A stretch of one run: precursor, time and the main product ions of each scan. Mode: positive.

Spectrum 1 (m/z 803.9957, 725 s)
big peaks, over 30%: 800.5244, 803.9954
mid-size peaks, 5 to 30%: 335.2564, 799.5294, 497.3105, 261.2197, 801.5331, 189.0088, 91.0420, 522.3031, 121.1021, 520.2980, 142.9999, 201.0048

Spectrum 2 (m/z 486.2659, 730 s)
big peaks, over 30%: 358.1475, 310.1004, 486.2724
mid-size peaks, 5 to 30%: 335.1536, 359.1443, 85.0312, 188.9674, 178.9862, 405.2345, 203.0257, 336.1530, 181.0299, 91.0372, 313.2739

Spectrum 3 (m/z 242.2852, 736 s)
big peaks, over 30%: 242.2814
mid-size peaks, 5 to 30%: 219.0099, 85.1035, 184.8992, 226.9035, 218.0940
small peaks, up to 5%: 220.8766, 187.1140

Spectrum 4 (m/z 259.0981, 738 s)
big peaks, over 30%: 259.1007, 229.0513
mid-size peaks, 5 to 30%: 189.0562, 243.0522, 205.0397, 244.0805, 230.8897, 231.0662, 116.9778, 171.0826, 214.0964, 141.8459, 173.0838, 203.1792

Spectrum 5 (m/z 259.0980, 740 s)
big peaks, over 30%: 259.0997
mid-size peaks, 5 to 30%: 229.0515, 185.0637, 205.0537, 118.0685, 189.0483, 203.1094, 159.0820, 227.8682, 230.0556, 230.8845, 243.0713, 243.8881, 214.1333

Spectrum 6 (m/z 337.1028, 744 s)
big peaks, over 30%: 337.1017
mid-size peaks, 5 to 30%: 322.3361, 163.2032, 297.1832, 262.9041, 236.0650, 279.2328, 180.9998, 335.2037, 223.8783, 270.8466, 279.2040, 149.1281, 262.8416

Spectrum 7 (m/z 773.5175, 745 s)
big peaks, over 30%: 773.5176
small peaks, up to 5%: 519.2940, 493.2789, 515.7618, 203.1291, 494.2733, 311.2637, 338.2921, 521.3109, 495.2916, 598.4841, 590.4777, 659.4024, 771.3650

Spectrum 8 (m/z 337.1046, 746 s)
big peaks, over 30%: 337.1046
mid-size peaks, 5 to 30%: 288.8696, 181.1645, 123.1116, 194.0564, 335.2596, 149.0776, 208.8725, 335.1153, 269.0783, 308.8582, 300.8034, 329.8754, 290.8359

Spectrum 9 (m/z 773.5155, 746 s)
big peaks, over 30%: 773.5161
mid-size peaks, 5 to 30%: 309.2461
small peaks, up to 5%: 495.2890, 493.2815, 337.3347, 184.0683, 337.2835, 203.1228, 522.2977, 771.5228, 592.4418, 316.8199, 338.2784, 191.9012

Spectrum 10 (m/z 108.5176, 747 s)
big peaks, over 30%: 98.0097

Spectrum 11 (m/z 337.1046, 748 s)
big peaks, over 30%: 337.1063
mid-size peaks, 5 to 30%: 153.0873, 335.1656, 311.8801, 321.3167, 118.8709, 309.1796, 291.1437, 122.8494, 293.0317, 295.1060, 215.8742, 296.3239, 270.8821

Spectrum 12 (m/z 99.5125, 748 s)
big peaks, over 30%: 97.0095, 78.9974, 88.0026, 76.0259, 88.0930, 83.0848

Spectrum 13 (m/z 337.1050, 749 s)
big peaks, over 30%: 337.1050
mid-size peaks, 5 to 30%: 170.0263, 143.9931, 224.9520, 290.0052, 292.8599, 82.9480, 200.8650, 158.9855, 220.8848, 190.8979, 288.8861, 296.9391, 306.8589

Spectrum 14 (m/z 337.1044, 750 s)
big peaks, over 30%: 337.1056
mid-size peaks, 5 to 30%: 270.8749, 279.2721, 149.1304, 83.0872, 141.9818, 179.1125, 183.9023, 260.8775
small peaks, up to 5%: 238.8946, 218.8701, 332.1159, 311.8754, 227.0542

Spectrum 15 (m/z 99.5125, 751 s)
big peaks, over 30%: 97.0102
mid-size peaks, 5 to 30%: 88.0047, 98.0052, 97.0469

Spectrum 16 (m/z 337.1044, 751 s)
big peaks, over 30%: 337.1033
mid-size peaks, 5 to 30%: 335.2556, 123.1175, 282.8408, 255.1111, 180.8774, 334.8349, 198.9032, 169.8652, 263.8322
small peaks, up to 5%: 267.1512

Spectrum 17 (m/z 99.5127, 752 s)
big peaks, over 30%: 97.0101
mid-size peaks, 5 to 30%: 98.0098

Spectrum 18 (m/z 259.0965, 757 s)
big peaks, over 30%: 229.0495, 90.9738, 213.0563, 90.9608, 243.0663, 121.0689, 215.0612, 256.8646, 184.9752, 115.9611, 170.0746
mid-size peaks, 5 to 30%: 235.9042, 256.8846, 227.0674

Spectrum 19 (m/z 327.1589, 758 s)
big peaks, over 30%: 261.8924, 327.1552, 279.9052
mid-size peaks, 5 to 30%: 118.9665, 263.8871, 271.0935, 115.9649, 284.9059, 90.9752, 158.9675, 210.8813, 243.8809, 259.0896, 285.1221

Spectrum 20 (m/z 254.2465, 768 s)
big peaks, over 30%: 254.2490
mid-size peaks, 5 to 30%: 212.2312, 184.8887, 169.9715, 185.8901, 141.9815, 195.2085, 190.9294, 227.0699, 249.9026, 210.0445

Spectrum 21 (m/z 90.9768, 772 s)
big peaks, over 30%: 88.0053

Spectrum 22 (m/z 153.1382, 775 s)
big peaks, over 30%: 153.1402
mid-size peaks, 5 to 30%: 111.0943, 135.0566, 111.0686, 121.9055, 136.0777, 123.0843, 125.0824

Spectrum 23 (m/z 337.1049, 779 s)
big peaks, over 30%: 337.1059
small peaks, up to 5%: 272.8756, 295.0694, 335.2570, 303.7437, 268.9897, 149.0481, 326.9071, 292.9655, 333.7184, 80.9461, 335.1839, 107.9680, 233.8995

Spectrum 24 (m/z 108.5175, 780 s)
big peaks, over 30%: 97.0102, 78.9893, 106.0158, 97.9494

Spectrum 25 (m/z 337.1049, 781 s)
big peaks, over 30%: 337.1043
mid-size peaks, 5 to 30%: 319.1229, 109.0753, 127.1156, 170.9369, 289.2673, 308.9027, 119.9560, 147.1176, 243.0057, 335.1850, 238.8801, 280.1700, 296.3296

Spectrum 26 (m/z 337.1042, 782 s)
big peaks, over 30%: 337.1051
mid-size peaks, 5 to 30%: 318.0313, 315.2394, 191.9047, 255.3129, 294.1761, 288.8910, 194.9384, 97.0993, 277.0994, 85.1029, 335.2585, 165.0946, 335.1163

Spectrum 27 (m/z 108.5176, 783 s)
big peaks, over 30%: 106.0138

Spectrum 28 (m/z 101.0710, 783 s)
big peaks, over 30%: 101.0706
mid-size peaks, 5 to 30%: 98.0079

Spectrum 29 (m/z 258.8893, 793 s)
big peaks, over 30%: 90.9781
mid-size peaks, 5 to 30%: 208.0139, 217.0550, 229.0498, 217.0962, 179.1387, 90.9546, 200.0439, 204.0315, 241.1389, 217.0269, 218.0541, 200.1054, 253.9070

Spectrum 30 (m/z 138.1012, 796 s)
big peaks, over 30%: 138.1026
mid-size peaks, 5 to 30%: 119.9594

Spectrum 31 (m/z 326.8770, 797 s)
big peaks, over 30%: 90.9756, 158.9653, 261.8943, 279.9011
mid-size peaks, 5 to 30%: 238.8821, 243.8784, 228.8950, 245.8788, 231.8916, 243.9030, 233.9014, 148.9610, 280.9105, 190.9061

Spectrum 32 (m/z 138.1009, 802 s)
big peaks, over 30%: 138.1023
mid-size peaks, 5 to 30%: 120.0463, 120.0806, 84.0432
small peaks, up to 5%: 116.9739, 121.0704, 109.0718

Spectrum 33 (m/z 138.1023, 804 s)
big peaks, over 30%: 138.1006
mid-size peaks, 5 to 30%: 116.9736, 80.9497, 98.0945, 121.0641, 122.0606, 121.0421

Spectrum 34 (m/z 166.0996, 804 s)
big peaks, over 30%: 166.0978
mid-size peaks, 5 to 30%: 125.0699, 148.0854, 108.0781
small peaks, up to 5%: 138.1031, 121.9722, 128.9583, 124.0895, 149.0726, 139.0621, 108.0629, 124.0749, 107.0605

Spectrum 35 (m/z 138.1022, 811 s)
big peaks, over 30%: 138.1054
mid-size peaks, 5 to 30%: 115.9623, 80.9485, 120.0844, 116.9671

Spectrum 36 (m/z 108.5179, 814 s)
big peaks, over 30%: 106.0205, 93.0447

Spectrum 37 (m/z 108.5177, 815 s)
big peaks, over 30%: 88.0064

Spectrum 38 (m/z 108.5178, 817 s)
big peaks, over 30%: 98.0163, 97.0141, 107.0133

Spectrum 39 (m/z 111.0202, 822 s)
big peaks, over 30%: 106.0150, 97.0090, 88.0060, 111.0207
mid-size peaks, 5 to 30%: 98.0069, 109.0191, 78.9995, 107.0121, 96.9899, 98.9619, 100.0132, 95.0595, 84.9452
small peaks, up to 5%: 97.0619

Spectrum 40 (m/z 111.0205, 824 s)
big peaks, over 30%: 97.0093, 106.0140
mid-size peaks, 5 to 30%: 88.0018, 109.0192, 101.0125, 107.0132, 97.9918, 98.0077, 78.9999, 97.0498, 111.0203, 100.0150, 89.0004
small peaks, up to 5%: 96.9789

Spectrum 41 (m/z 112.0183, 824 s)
big peaks, over 30%: 106.0144, 97.0096, 107.0125, 88.0049, 109.0162, 112.0183, 89.0021
mid-size peaks, 5 to 30%: 110.0148, 91.0107, 85.0388, 101.0136, 100.0151, 98.0072, 105.9355

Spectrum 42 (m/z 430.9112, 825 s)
big peaks, over 30%: 226.9502
mid-size peaks, 5 to 30%: 90.9763, 216.1150, 184.8948, 242.8999, 158.9595, 264.9684, 362.9228, 123.0806, 165.0865, 208.9179, 220.8536, 288.1248, 290.9501

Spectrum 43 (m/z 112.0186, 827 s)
big peaks, over 30%: 106.0150, 107.0122, 109.0188, 97.0099, 110.0159
mid-size peaks, 5 to 30%: 98.0069, 112.0182, 94.0591, 88.0044, 89.0006, 100.0102, 89.0257, 98.9984, 83.0595

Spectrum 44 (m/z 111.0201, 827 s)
big peaks, over 30%: 97.0105, 106.0164
mid-size peaks, 5 to 30%: 98.0079, 109.0215, 111.0211, 100.0138, 99.0104, 93.0042, 105.9987, 88.0044, 85.0421

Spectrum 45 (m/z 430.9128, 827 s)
big peaks, over 30%: 226.9504
mid-size peaks, 5 to 30%: 90.9786, 428.2286, 158.9651, 184.8915, 362.9240, 429.2732, 294.9337, 121.0755, 382.8991, 362.0036, 429.3745, 220.8435, 378.0329

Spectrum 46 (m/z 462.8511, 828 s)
big peaks, over 30%: 226.9536
mid-size peaks, 5 to 30%: 158.9630, 90.9749, 296.8645, 269.8453, 243.9300, 384.0298, 234.8880, 135.0080, 259.1482, 330.8530, 201.1352, 397.0165, 158.8505

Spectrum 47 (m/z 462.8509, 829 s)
big peaks, over 30%: 226.9484, 158.9659, 90.9777
mid-size peaks, 5 to 30%: 294.9392, 282.8193, 418.7954, 247.0767, 260.1041, 236.9806, 259.9132, 135.0075, 184.8928, 224.8920, 140.9035

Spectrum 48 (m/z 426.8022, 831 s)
big peaks, over 30%: 90.9758
mid-size peaks, 5 to 30%: 184.8866, 190.8982, 258.8892, 188.0296, 239.1458, 145.0021, 380.8120, 158.9633, 175.9405, 227.9571, 226.9210, 298.8333, 192.9463

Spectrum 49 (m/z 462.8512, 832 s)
big peaks, over 30%: 226.9504, 158.9577, 90.9781
mid-size peaks, 5 to 30%: 294.9382, 354.9884, 195.9307, 326.8635, 148.9340, 345.2310, 160.0308, 144.9863, 160.9752, 159.9738, 255.9300

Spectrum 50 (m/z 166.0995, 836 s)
big peaks, over 30%: 166.1001
mid-size peaks, 5 to 30%: 124.0870, 80.9481, 147.0647, 123.0545, 125.0875, 125.1074, 121.9730, 124.0378
small peaks, up to 5%: 124.0602, 135.0902, 148.0788

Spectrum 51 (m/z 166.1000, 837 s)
big peaks, over 30%: 124.0886, 125.0820, 149.0757
mid-size peaks, 5 to 30%: 148.0804, 80.9476, 120.0774, 148.0628, 121.0732, 124.0490

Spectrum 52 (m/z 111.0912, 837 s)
big peaks, over 30%: 111.0914, 97.0094, 106.0150, 88.0056
mid-size peaks, 5 to 30%: 109.0198, 89.0041, 88.0361, 100.0152, 96.0912, 101.0116, 108.8442, 98.9638
small peaks, up to 5%: 109.0717, 107.8588

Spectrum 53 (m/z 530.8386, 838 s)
big peaks, over 30%: 226.9511
mid-size peaks, 5 to 30%: 158.9641, 90.9760, 80.9486, 191.8965, 362.9383, 281.0871, 187.8874, 306.8874, 252.8733, 227.9552, 462.9881, 473.0041, 342.1750

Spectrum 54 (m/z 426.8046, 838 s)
big peaks, over 30%: 90.9762, 190.9038, 226.9520, 184.8871
mid-size peaks, 5 to 30%: 140.0672, 245.2966, 383.9990, 158.9732, 197.0691, 258.8901, 258.1085, 334.2857, 257.9336, 385.2343

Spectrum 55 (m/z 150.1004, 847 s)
big peaks, over 30%: 150.1029
mid-size peaks, 5 to 30%: 80.9472, 110.0668, 134.0868, 82.9433, 116.9719, 123.9625, 133.0737
small peaks, up to 5%: 124.0862, 109.0740

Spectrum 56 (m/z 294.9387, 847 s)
big peaks, over 30%: 226.9510, 90.9760, 158.9636
mid-size peaks, 5 to 30%: 227.9554, 229.0882, 179.1059, 140.9836, 254.2822, 138.9939, 226.9079, 292.9662, 159.9667, 175.1448, 252.2325

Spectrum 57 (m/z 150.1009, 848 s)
big peaks, over 30%: 80.9473, 82.9461, 133.0757, 107.0629, 96.0554
mid-size peaks, 5 to 30%: 91.9793

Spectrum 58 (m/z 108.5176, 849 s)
big peaks, over 30%: 108.0812, 107.9692

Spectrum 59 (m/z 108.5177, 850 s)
big peaks, over 30%: 108.0766, 107.9668
mid-size peaks, 5 to 30%: 108.9035

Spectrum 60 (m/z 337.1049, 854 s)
big peaks, over 30%: 337.1038
mid-size peaks, 5 to 30%: 335.2142, 90.9804, 335.1503
small peaks, up to 5%: 311.8991, 200.8594, 80.9509, 174.1104, 239.0187, 155.1765, 190.9041, 118.9698, 156.1446, 266.9027

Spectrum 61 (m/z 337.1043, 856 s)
big peaks, over 30%: 337.1038
mid-size peaks, 5 to 30%: 296.3307, 172.9619, 252.8754, 200.8613, 269.9489, 215.0793
small peaks, up to 5%: 142.0775, 204.7837, 270.8661, 335.1200, 335.3032, 230.8905, 268.9525

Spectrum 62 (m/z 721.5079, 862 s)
big peaks, over 30%: 685.4341, 721.5086
mid-size peaks, 5 to 30%: 686.4429, 663.4689, 226.9495, 216.9243
small peaks, up to 5%: 685.3618, 495.2722, 495.2003, 575.4926, 90.9842, 717.7208, 218.9248, 300.2006

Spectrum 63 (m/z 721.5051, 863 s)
big peaks, over 30%: 685.4369, 721.5143
mid-size peaks, 5 to 30%: 226.9521, 216.9227, 575.4938, 204.7688, 656.3790, 253.7364, 576.4974, 686.4415, 352.8012, 446.8423, 243.9391
small peaks, up to 5%: 178.8088

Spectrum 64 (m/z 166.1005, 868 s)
big peaks, over 30%: 166.0992, 124.0845
mid-size peaks, 5 to 30%: 148.0878, 125.0827, 82.0664, 84.0441, 126.0968, 149.0646, 150.9986, 110.0861, 111.0908, 131.0661, 137.0792, 123.0790

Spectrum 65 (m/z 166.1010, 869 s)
big peaks, over 30%: 166.1017, 124.0853
mid-size peaks, 5 to 30%: 148.0861, 125.0842, 83.0599, 149.0831, 108.0570, 125.1085, 109.0742, 150.1145, 126.0760

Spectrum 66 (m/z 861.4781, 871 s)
big peaks, over 30%: 861.4789
mid-size peaks, 5 to 30%: 605.2404, 583.2543, 226.9532, 270.9850
small peaks, up to 5%: 606.2440, 584.2637, 288.9939, 323.0493, 280.9208, 329.0263, 639.4987, 859.9199, 301.2094

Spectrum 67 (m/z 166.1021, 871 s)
big peaks, over 30%: 125.0821, 148.0899, 126.0867
mid-size peaks, 5 to 30%: 124.0903, 126.1080, 137.1056, 149.0669, 120.9753, 123.0875, 124.0487, 148.1709, 149.0812, 109.0795, 147.8098

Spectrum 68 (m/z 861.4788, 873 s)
big peaks, over 30%: 861.4733
mid-size peaks, 5 to 30%: 583.2510, 605.2421, 606.2371, 270.9832, 329.0287, 584.2628
small peaks, up to 5%: 226.9532, 184.8953, 289.0003, 216.9207, 739.3049, 465.7386, 323.1874

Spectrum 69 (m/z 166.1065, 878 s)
big peaks, over 30%: 166.1061, 124.0878, 148.0871
mid-size peaks, 5 to 30%: 125.0782, 123.0911, 126.0812, 149.0815, 125.1053, 84.0481, 138.0896, 83.0612

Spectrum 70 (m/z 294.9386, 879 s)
big peaks, over 30%: 226.9531, 90.9769, 158.9651
mid-size peaks, 5 to 30%: 254.2873, 95.0815, 102.0903, 83.0845, 231.1145, 228.2083, 180.8743, 235.8668, 252.1072, 174.0655, 235.2410

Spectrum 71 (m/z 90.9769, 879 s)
big peaks, over 30%: 88.0049

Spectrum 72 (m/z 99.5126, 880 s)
big peaks, over 30%: 97.0100
mid-size peaks, 5 to 30%: 88.0053, 79.0001, 74.9401, 97.9980, 89.0022
small peaks, up to 5%: 90.9418

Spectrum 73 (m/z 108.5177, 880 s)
big peaks, over 30%: 98.0129, 87.0049
mid-size peaks, 5 to 30%: 96.0085, 97.0096, 106.0144, 77.9966, 88.9188, 88.0050, 100.0156
small peaks, up to 5%: 76.9438, 105.0157, 101.0018, 92.9472, 98.0939

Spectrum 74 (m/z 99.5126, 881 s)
big peaks, over 30%: 97.0100, 88.0055
mid-size peaks, 5 to 30%: 98.0079
small peaks, up to 5%: 89.0030, 87.0051, 96.0115, 78.9996, 97.0499, 88.0262, 79.9979, 89.9511, 94.0014

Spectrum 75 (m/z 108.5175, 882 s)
big peaks, over 30%: 96.0087, 87.0038, 98.0145
mid-size peaks, 5 to 30%: 89.0074, 105.0135, 97.0104, 106.0146, 86.0070, 104.8676, 84.9607, 100.0210, 97.0307, 99.9464, 88.0546

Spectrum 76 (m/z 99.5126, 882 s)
big peaks, over 30%: 97.0099
mid-size peaks, 5 to 30%: 88.0055, 98.0073, 96.0086, 87.0026, 74.9358, 88.9981
small peaks, up to 5%: 77.9995, 83.9951, 79.0177, 89.9032, 92.9470, 88.0373, 76.9316

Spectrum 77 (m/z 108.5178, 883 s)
big peaks, over 30%: 96.0086, 87.0046, 95.0117, 98.0122
mid-size peaks, 5 to 30%: 106.0132, 89.0069, 97.0095, 101.9610, 101.0056, 85.0053, 95.0316, 96.0723, 99.0024, 97.9482

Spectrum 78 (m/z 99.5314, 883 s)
big peaks, over 30%: 97.0103, 88.0065
mid-size peaks, 5 to 30%: 98.0072, 87.0038, 96.0080, 88.0229
small peaks, up to 5%: 79.0196, 79.0063, 90.9437, 89.0016, 74.9383, 83.9964, 80.0540, 91.9413

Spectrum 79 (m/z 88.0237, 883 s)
big peaks, over 30%: 86.0031, 78.0000

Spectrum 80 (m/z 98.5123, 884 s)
big peaks, over 30%: 96.0094, 87.0040, 97.0094
mid-size peaks, 5 to 30%: 88.0038, 77.9999, 90.9488, 95.0129, 92.9162, 86.0100
small peaks, up to 5%: 77.0053, 87.0580, 74.9377

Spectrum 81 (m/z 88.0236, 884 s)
big peaks, over 30%: 77.9996, 86.0079, 82.9937

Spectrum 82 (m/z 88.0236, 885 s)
big peaks, over 30%: 86.0081, 85.0032, 88.0245, 77.0034

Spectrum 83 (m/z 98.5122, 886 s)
big peaks, over 30%: 87.0043, 96.0093
mid-size peaks, 5 to 30%: 97.0103, 78.0008
small peaks, up to 5%: 95.0120, 95.9844, 88.0017, 90.9463, 94.0130, 88.0714, 86.0052, 82.9984, 90.0979

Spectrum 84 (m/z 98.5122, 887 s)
big peaks, over 30%: 87.0048, 96.0094
mid-size peaks, 5 to 30%: 95.0130, 90.9458, 97.0104
small peaks, up to 5%: 88.0038, 77.9999, 90.0053, 88.9502, 86.0097, 95.9744, 90.0473

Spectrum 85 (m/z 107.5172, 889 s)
big peaks, over 30%: 95.0122, 86.0068, 96.0093, 87.0055
mid-size peaks, 5 to 30%: 85.9849, 78.9975, 98.0156, 83.9293, 90.9482, 78.9026, 90.9032, 98.9982, 88.9517, 97.0056

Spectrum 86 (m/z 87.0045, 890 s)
big peaks, over 30%: 87.0046, 77.9984

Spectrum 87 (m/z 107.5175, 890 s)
big peaks, over 30%: 86.0074, 87.0049, 96.0092
mid-size peaks, 5 to 30%: 99.0140, 97.0080, 95.0120, 98.0157, 77.0041, 78.9968, 104.0303, 76.9952, 96.0862

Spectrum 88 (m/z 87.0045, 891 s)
big peaks, over 30%: 87.0049
mid-size peaks, 5 to 30%: 77.9981, 77.0020

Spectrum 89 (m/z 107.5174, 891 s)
big peaks, over 30%: 95.0120, 86.0061, 98.0138
mid-size peaks, 5 to 30%: 90.9488, 76.9842, 97.0063, 88.0040, 99.0121, 105.9342, 88.9593, 87.0073, 86.9887, 96.0084, 99.0711

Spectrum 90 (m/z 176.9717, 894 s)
big peaks, over 30%: 176.9731, 146.9636
mid-size peaks, 5 to 30%: 162.9693, 159.9650, 158.9583, 161.9702, 173.9839, 143.9983, 149.9737, 114.9704, 138.9797, 152.9632, 160.9602, 129.9994

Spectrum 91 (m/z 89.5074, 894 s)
big peaks, over 30%: 87.0043
mid-size peaks, 5 to 30%: 86.0068, 77.9989

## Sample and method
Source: Citrus sinensis
Mass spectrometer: maXis 4G
Preparation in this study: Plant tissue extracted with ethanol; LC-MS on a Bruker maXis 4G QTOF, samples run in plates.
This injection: genotype: rootstock: Sour Orange; material: Leaf; strain: Parson Brown; hlb disease rating: 3.5; health: Sick
Study: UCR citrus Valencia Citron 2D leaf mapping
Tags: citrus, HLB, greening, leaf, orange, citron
